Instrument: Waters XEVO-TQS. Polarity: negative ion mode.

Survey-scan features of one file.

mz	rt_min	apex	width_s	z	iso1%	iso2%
176.758	10.65	1.0e6	18	-	-	-
133.927	10.65	9.8e5	21	-	-	-
336.804	10.65	8.9e5	18	-	-	-
97.241	10.65	8.3e5	34	-	-	-
208.000	10.65	8.1e5	29	-	-	-
255.502	10.69	1.8e6	32	-	-	-
267.154	10.69	1.1e6	26	-	-	-
148.844	10.69	1.1e6	16	-	-	-
164.658	10.69	1.1e6	63	-	-	-
83.156	10.69	1.1e6	24	-	-	-
116.769	10.73	4.2e6	26	-	-	-
233.160	10.73	2.9e6	18	-	-	-
165.042	10.73	1.8e6	18	-	-	-
157.231	10.73	1.6e6	29	-	-	-
64.973	10.73	1.4e6	26	-	-	-
258.895	10.73	1.3e6	24	-	-	-
134.887	10.73	1.2e6	37	-	-	-
96.217	10.73	1.1e6	24	-	-	-
95.384	10.73	1.0e6	37	-	-	-
173.621	10.73	9.6e5	45	-	-	-
195.772	10.73	7.7e5	18	-	-	-
196.860	10.78	2.9e6	13	-	-	-
95.961	10.78	1.5e6	42	-	-	-
173.685	10.78	1.4e6	24	-	-	-
136.104	10.78	1.4e6	16	-	-	-
140.905	10.78	1.4e6	61	-	-	-
99.034	10.78	1.3e6	37	-	-	-
76.817	10.78	1.3e6	16	-	-	-
254.798	10.78	1.2e6	61	-	-	-
155.951	10.78	1.2e6	34	-	-	-
234.184	10.78	9.8e5	18	-	-	-
121.826	10.78	9.6e5	24	-	-	-
136.168	10.78	7.6e5	29	-	-	-
77.073	10.78	7.4e5	34	-	-	-
196.732	10.82	3.2e6	18	-	-	-
118.753	10.82	1.6e6	92	-	-	-
165.234	10.82	1.2e6	13	-	-	-
153.198	10.82	9.1e5	29	-	-	-
134.695	10.82	7.0e5	13	-	-	-
132.838	10.87	3.7e6	18	-	-	-
132.902	10.87	3.4e6	58	-	-	-
132.774	10.87	3.2e6	24	-	-	-
122.211	10.87	2.1e6	34	-	-	-
195.132	10.87	1.9e6	29	-	-	-
82.836	10.87	1.6e6	24	-	-	-
65.805	10.87	1.5e6	47	-	-	-
166.898	10.87	1.3e6	69	-	-	-
166.770	10.87	1.2e6	61	-	-	-
254.862	10.87	1.1e6	24	-	-	-
124.835	10.87	9.3e5	26	-	-	-
122.146	10.87	9.1e5	32	-	-	-
215.234	10.91	1.6e6	24	-	-	-
170.932	10.91	1.4e6	29	-	-	-
95.769	10.91	1.3e6	37	-	-	-
177.270	10.91	1.0e6	32	-	-	-
166.578	10.91	1.0e6	18	-	-	-
98.970	10.91	1.0e6	21	-	-	-
255.566	10.91	1.0e6	21	-	-	-
110.686	10.91	9.3e5	24	-	-	-
141.161	10.91	8.8e5	32	-	-	-
137.896	10.95	1.8e6	16	-	-	-
65.933	10.95	1.7e6	63	-	-	-
293.081	10.95	1.7e6	37	-	-	-
292.953	10.95	1.7e6	11	-	-	-
255.054	10.95	1.6e6	24	-	-	-
65.741	10.95	1.6e6	29	-	-	-
65.229	10.95	1.4e6	26	-	-	-
153.966	10.95	1.1e6	32	-	-	-
110.942	10.95	9.5e5	45	-	-	-
162.161	10.95	8.3e5	21	-	-	-
232.519	11.00	2.5e6	26	-	-	-
165.106	11.00	1.8e6	58	-	-	-
65.869	11.00	1.7e6	37	-	-	-
134.951	11.00	1.6e6	16	-	-	-
96.665	11.00	1.2e6	45	-	-	-
96.153	11.00	7.7e5	16	-	-	-
194.619	11.04	1.7e6	13	-	-	-
254.926	11.04	1.7e6	82	-	-	-
174.133	11.04	1.6e6	42	-	-	-
164.722	11.04	1.2e6	29	-	-	-
96.793	11.04	1.1e6	18	-	-	-
149.740	11.04	1.1e6	18	-	-	-
121.698	11.04	9.7e5	26	-	-	-
76.945	11.04	8.2e5	18	-	-	-
116.961	11.08	4.4e6	40	-	-	-
117.025	11.08	4.1e6	26	-	-	-
116.897	11.08	4.1e6	55	-	-	-
255.374	11.08	1.7e6	29	-	-	-
95.833	11.08	1.5e6	32	-	-	-
166.834	11.08	1.2e6	40	-	-	-
82.644	11.08	9.9e5	21	-	-	-
136.744	11.08	6.9e5	26	-	-	-
197.116	11.13	3.9e6	11	-	-	-
194.876	11.13	1.7e6	40	-	-	-
310.941	11.13	1.4e6	24	-	-	-
167.026	11.13	1.2e6	32	-	-	-
158.063	11.13	9.9e5	16	-	-	-
178.934	11.13	9.8e5	16	-	-	-
155.054	11.17	5.1e6	34	-	-	-
154.734	11.17	3.7e6	21	-	-	-
255.118	11.17	2.2e6	26	-	-	-
135.271	11.17	1.6e6	18	-	-	-
174.069	11.17	1.6e6	76	-	-	-
292.441	11.17	1.4e6	76	-	-	-
157.167	11.17	1.3e6	18	-	-	-
256.526	11.17	1.2e6	40	-	-	-
162.993	11.17	1.1e6	13	-	-	-
76.753	11.17	8.6e5	26	-	-	-
155.887	11.17	8.3e5	24	-	-	-
259.087	11.17	8.0e5	24	-	-	-
197.308	11.22	2.3e6	16	-	-	-
254.862	11.22	1.7e6	100	-	-	-
135.015	11.22	1.2e6	32	-	-	-
283.414	11.22	1.2e6	18	-	-	-
282.902	11.22	1.2e6	37	-	-	-
158.832	11.22	1.2e6	58	-	-	-
72.784	11.22	1.1e6	18	-	-	-
133.351	11.22	9.6e5	63	-	-	-
117.409	11.22	9.4e5	16	-	-	-
256.783	11.22	8.5e5	40	-	-	-
165.170	11.22	7.9e5	32	-	-	-
117.345	11.26	2.6e6	13	-	-	-
149.996	11.26	1.8e6	24	-	-	-
166.962	11.26	1.7e6	37	-	-	-
195.004	11.26	1.6e6	50	-	-	-
174.261	11.26	1.5e6	32	-	-	-
77.009	11.26	1.2e6	34	-	-	-
95.705	11.26	1.1e6	53	-	-	-
155.630	11.26	7.8e5	26	-	-	-
188.922	11.26	6.9e5	32	-	-	-
217.091	11.30	3.1e6	37	-	-	-
156.015	11.30	1.5e6	63	-	-	-
154.414	11.30	1.4e6	82	-	-	-
135.207	11.30	1.2e6	40	-	-	-
254.734	11.30	1.1e6	71	-	-	-
166.066	11.30	1.0e6	34	-	-	-
235.144	11.30	9.2e5	45	-	-	-
234.056	11.30	8.1e5	26	-	-	-
76.817	11.30	6.4e5	45	-	-	-
173.941	11.35	2.6e6	16	-	-	-
122.082	11.35	1.5e6	24	-	-	-
82.772	11.35	1.5e6	37	-	-	-
217.283	11.35	1.4e6	53	-	-	-
256.718	11.35	1.1e6	18	-	-	-
234.824	11.35	1.0e6	45	-	-	-
221.124	11.35	9.4e5	40	-	-	-
157.871	11.35	9.3e5	18	-	-	-
235.016	11.35	7.3e5	21	-	-	-
121.890	11.39	1.8e6	21	-	-	-
96.985	11.39	1.6e6	61	-	-	-
157.103	11.39	1.4e6	32	-	-	-
121.954	11.39	1.1e6	16	-	-	-
234.888	11.39	1.1e6	18	-	-	-
166.002	11.39	1.1e6	42	-	-	-
66.189	11.39	1.1e6	55	-	-	-
123.107	11.39	9.6e5	32	-	-	-
122.146	11.39	9.6e5	16	-	-	-
164.850	11.44	1.9e6	18	-	-	-
134.823	11.44	1.5e6	18	-	-	-
173.685	11.44	1.4e6	68	-	-	-
155.694	11.44	1.4e6	18	-	-	-
310.877	11.44	1.3e6	24	-	-	-
166.706	11.44	1.3e6	71	-	-	-
148.140	11.44	8.6e5	26	-	-	-
175.029	11.48	3.6e6	13	-	-	-
174.901	11.48	3.0e6	71	-	-	-
132.646	11.48	1.9e6	26	-	-	-
137.064	11.48	1.6e6	34	-	-	-
234.952	11.48	1.4e6	47	-	-	-
147.308	11.48	1.4e6	18	-	-	-
171.060	11.48	1.2e6	26	-	-	-
62.027	11.48	1.1e6	29	-	-	-
137.960	11.48	1.1e6	18	-	-	-
310.749	11.48	1.0e6	24	-	-	-
79.058	11.48	8.2e5	18	-	-	-
257.039	11.48	7.5e5	24	-	-	-
150.125	11.52	1.6e6	21	-	-	-
73.040	11.52	1.6e6	16	-	-	-
121.058	11.52	1.5e6	16	-	-	-
95.897	11.52	1.3e6	13	-	-	-
336.740	11.52	1.0e6	45	-	-	-
72.976	11.52	9.6e5	40	-	-	-
109.022	11.57	1.7e6	29	-	-	-
194.619	11.57	1.7e6	32	-	-	-
97.177	11.57	1.5e6	74	-	-	-
216.707	11.57	1.4e6	58	-	-	-
96.921	11.57	1.3e6	55	-	-	-
132.518	11.61	1.3e6	16	-	-	-
164.978	11.61	1.3e6	32	-	-	-
138.024	11.61	1.2e6	29	-	-	-
157.231	11.61	1.2e6	29	-	-	-
161.969	11.61	8.9e5	13	-	-	-
144.106	11.61	8.7e5	34	-	-	-
64.909	11.61	7.5e5	34	-	-	-
156.655	11.66	2.3e6	29	-	-	-
233.096	11.66	2.2e6	26	-	-	-
155.823	11.66	1.9e6	21	-	-	-
73.168	11.66	1.5e6	29	-	-	-
310.621	11.66	1.0e6	40	-	-	-
166.898	11.66	9.8e5	18	-	-	-
283.094	11.66	9.0e5	18	-	-	-
128.229	11.66	7.8e5	29	-	-	-
65.101	11.70	1.6e6	26	-	-	-
122.018	11.70	1.3e6	40	-	-	-
164.786	11.70	1.2e6	26	-	-	-
167.154	11.70	1.1e6	26	-	-	-
283.286	11.70	1.0e6	13	-	-	-
98.778	11.70	7.4e5	13	-	-	-
217.155	11.74	2.0e6	47	-	-	-
171.124	11.74	1.5e6	13	-	-	-
97.049	11.74	1.4e6	34	-	-	-
135.079	11.74	1.1e6	50	-	-	-
173.621	11.74	1.1e6	53	-	-	-
283.158	11.74	9.4e5	26	-	-	-
258.959	11.74	7.0e5	16	-	-	-
66.253	11.79	2.1e6	18	-	-	-
292.825	11.79	2.0e6	32	-	-	-
116.512	11.79	1.6e6	84	-	-	-
141.097	11.79	1.5e6	40	-	-	-
95.384	11.79	1.4e6	42	-	-	-
96.793	11.79	1.1e6	18	-	-	-
256.526	11.79	1.0e6	16	-	-	-
148.780	11.79	9.8e5	21	-	-	-
97.881	11.79	9.3e5	45	-	-	-
98.074	11.79	8.0e5	40	-	-	-
133.030	11.83	2.9e6	21	-	-	-
174.005	11.83	2.0e6	24	-	-	-
255.310	11.83	1.5e6	42	-	-	-
173.749	11.83	1.4e6	40	-	-	-
72.912	11.83	1.2e6	47	-	-	-
256.911	11.83	8.4e5	18	-	-	-
95.769	11.83	8.1e5	18	-	-	-
65.165	11.83	7.0e5	16	-	-	-
119.842	11.83	6.7e5	32	-	-	-
96.729	11.83	6.3e5	26	-	-	-
65.677	11.88	4.2e6	26	-	-	-
197.116	11.88	3.9e6	11	-	-	-
65.549	11.88	2.2e6	13	-	-	-
196.540	11.88	2.0e6	16	-	-	-
292.505	11.88	1.9e6	16	-	-	-
134.887	11.88	1.6e6	24	-	-	-
96.153	11.88	1.6e6	29	-	-	-
254.798	11.88	1.5e6	16	-	-	-
118.625	11.88	1.3e6	90	-	-	-
83.092	11.88	7.4e5	24	-	-	-
116.448	11.88	6.7e5	18	-	-	-
133.223	11.92	3.0e6	37	-	-	-
58.506	11.92	2.0e6	16	-	-	-
174.453	11.92	1.3e6	40	-	-	-
216.578	11.92	1.2e6	47	-	-	-
98.906	11.92	8.7e5	24	-	-	-
133.158	11.96	3.9e6	21	-	-	-
59.338	11.96	3.8e6	29	-	-	-
90.070	11.96	1.5e6	18	-	-	-
176.950	11.96	9.2e5	21	-	-	-
258.895	11.96	9.0e5	18	-	-	-
337.124	11.96	8.8e5	24	-	-	-
83.156	11.96	7.5e5	37	-	-	-
174.133	12.01	2.3e6	18	-	-	-
96.025	12.01	1.7e6	50	-	-	-
283.222	12.01	1.6e6	11	-	-	-
148.908	12.01	1.6e6	29	-	-	-
157.103	12.01	1.5e6	21	-	-	-
174.261	12.01	1.5e6	26	-	-	-
220.932	12.01	1.4e6	32	-	-	-
77.137	12.01	1.1e6	21	-	-	-
172.404	12.05	3.1e6	32	-	-	-
65.741	12.05	2.3e6	21	-	-	-
293.017	12.05	2.2e6	61	-	-	-
195.004	12.05	1.9e6	76	-	-	-
164.914	12.05	1.4e6	40	-	-	-
158.896	12.05	1.3e6	26	-	-	-
198.973	12.05	1.2e6	37	-	-	-
77.073	12.05	1.0e6	58	-	-	-
173.493	12.05	7.2e5	29	-	-	-
175.093	12.09	2.8e6	37	-	-	-
65.997	12.09	2.6e6	47	-	-	-
173.813	12.09	2.2e6	40	-	-	-
232.519	12.09	2.1e6	32	-	-	-
119.265	12.09	1.7e6	37	-	-	-
65.933	12.09	1.4e6	24	-	-	-
293.081	12.09	1.3e6	45	-	-	-
166.066	12.09	1.3e6	18	-	-	-
216.514	12.09	1.2e6	47	-	-	-
158.768	12.09	9.8e5	34	-	-	-
79.186	12.09	7.4e5	18	-	-	-
154.606	12.14	3.0e6	18	-	-	-
174.837	12.14	3.0e6	58	-	-	-
217.091	12.14	1.9e6	16	-	-	-
178.870	12.14	1.5e6	32	-	-	-
96.857	12.14	1.1e6	47	-	-	-
95.897	12.14	9.6e5	16	-	-	-
195.260	12.18	1.7e6	16	-	-	-
156.783	12.18	1.6e6	108	-	-	-
216.642	12.18	1.6e6	58	-	-	-
232.455	12.18	1.5e6	29	-	-	-
167.090	12.18	1.1e6	24	-	-	-
164.978	12.18	9.5e5	50	-	-	-
117.217	12.23	4.8e6	11	-	-	-
154.798	12.23	3.5e6	74	-	-	-
292.761	12.23	2.8e6	21	-	-	-
292.377	12.23	1.6e6	32	-	-	-
158.832	12.23	1.3e6	32	-	-	-
171.956	12.23	8.5e5	24	-	-	-
216.771	12.27	1.9e6	21	-	-	-
292.441	12.27	1.2e6	34	-	-	-
64.973	12.27	1.1e6	18	-	-	-
121.058	12.27	9.4e5	34	-	-	-
151.085	12.27	7.0e5	18	-	-	-
74.768	12.31	1.0e6	26	-	-	-
78.866	12.31	9.5e5	24	-	-	-
194.555	12.31	9.4e5	26	-	-	-
167.218	12.31	8.3e5	40	-	-	-
73.168	12.31	7.8e5	21	-	-	-
194.491	12.31	7.1e5	18	-	-	-
141.033	12.31	6.3e5	16	-	-	-
132.646	12.36	2.2e6	34	-	-	-
195.132	12.36	1.7e6	32	-	-	-
194.684	12.36	1.6e6	61	-	-	-
166.962	12.36	1.4e6	29	-	-	-
96.217	12.36	1.1e6	26	-	-	-
198.141	12.36	9.8e5	21	-	-	-
157.999	12.36	8.4e5	29	-	-	-
95.320	12.40	3.4e6	24	-	-	-
197.052	12.40	2.8e6	32	-	-	-
165.042	12.40	2.5e6	21	-	-	-
233.288	12.40	1.7e6	21	-	-	-
66.253	12.40	1.5e6	18	-	-	-
156.079	12.40	1.4e6	58	-	-	-
173.941	12.40	1.3e6	40	-	-	-
98.970	12.40	1.2e6	47	-	-	-
122.979	12.40	9.6e5	55	-	-	-
186.937	12.40	8.1e5	18	-	-	-
140.969	12.45	1.3e6	16	-	-	-
255.630	12.45	1.2e6	18	-	-	-
165.106	12.45	1.2e6	29	-	-	-
83.220	12.45	9.5e5	26	-	-	-
147.948	12.45	8.6e5	16	-	-	-
283.286	12.45	8.4e5	18	-	-	-
73.232	12.45	7.2e5	21	-	-	-
282.902	12.45	6.8e5	29	-	-	-
172.468	12.49	4.7e6	18	-	-	-
154.862	12.49	4.2e6	24	-	-	-
154.990	12.49	3.7e6	34	-	-	-
132.710	12.49	2.8e6	55	-	-	-
255.182	12.49	2.8e6	26	-	-	-
132.774	12.49	2.6e6	47	-	-	-
255.118	12.49	2.3e6	16	-	-	-
194.748	12.49	2.0e6	79	-	-	-
199.037	12.49	1.8e6	18	-	-	-
155.758	12.49	1.7e6	13	-	-	-
155.823	12.49	1.6e6	45	-	-	-
196.476	12.49	1.6e6	37	-	-	-
118.689	12.49	1.5e6	34	-	-	-
95.961	12.49	1.4e6	66	-	-	-
215.106	12.49	1.2e6	37	-	-	-
157.679	12.49	8.2e5	29	-	-	-
98.138	12.49	6.2e5	18	-	-	-
116.897	12.53	3.4e6	11	-	-	-
196.732	12.53	2.2e6	37	-	-	-
156.719	12.53	1.9e6	42	-	-	-
194.812	12.53	1.8e6	16	-	-	-
166.834	12.53	1.7e6	47	-	-	-
77.009	12.53	1.4e6	32	-	-	-
65.165	12.53	1.3e6	16	-	-	-
255.502	12.53	1.2e6	13	-	-	-
294.745	12.53	1.1e6	40	-	-	-
66.317	12.53	9.7e5	16	-	-	-
197.180	12.58	2.6e6	16	-	-	-
166.706	12.58	2.0e6	21	-	-	-
72.912	12.58	1.4e6	26	-	-	-
61.899	12.58	1.4e6	24	-	-	-
241.034	12.58	9.8e5	29	-	-	-
310.941	12.58	9.2e5	21	-	-	-
191.290	12.58	8.7e5	16	-	-	-
164.529	12.58	7.1e5	24	-	-	-
157.039	12.62	2.3e6	21	-	-	-
157.167	12.62	2.0e6	34	-	-	-
283.222	12.62	1.8e6	16	-	-	-
216.707	12.62	1.6e6	63	-	-	-
118.753	12.62	1.4e6	37	-	-	-
164.786	12.62	1.3e6	40	-	-	-
257.039	12.62	1.1e6	74	-	-	-
78.994	12.62	1.0e6	16	-	-	-
121.890	12.62	8.1e5	18	-	-	-
132.966	12.67	2.5e6	29	-	-	-
156.975	12.67	1.7e6	32	-	-	-
164.850	12.67	1.7e6	13	-	-	-
90.198	12.67	1.4e6	26	-	-	-
178.998	12.67	1.2e6	24	-	-	-
177.206	12.67	9.9e5	26	-	-	-
166.194	12.67	7.1e5	16	-	-	-
132.902	12.71	2.9e6	37	-	-	-
119.137	12.71	2.0e6	137	-	-	-
119.009	12.71	1.9e6	40	-	-	-
157.295	12.71	1.7e6	61	-	-	-
216.578	12.71	1.4e6	45	-	-	-
118.113	12.71	1.3e6	32	-	-	-
217.219	12.71	1.3e6	129	-	-	-
214.722	12.71	1.3e6	18	-	-	-
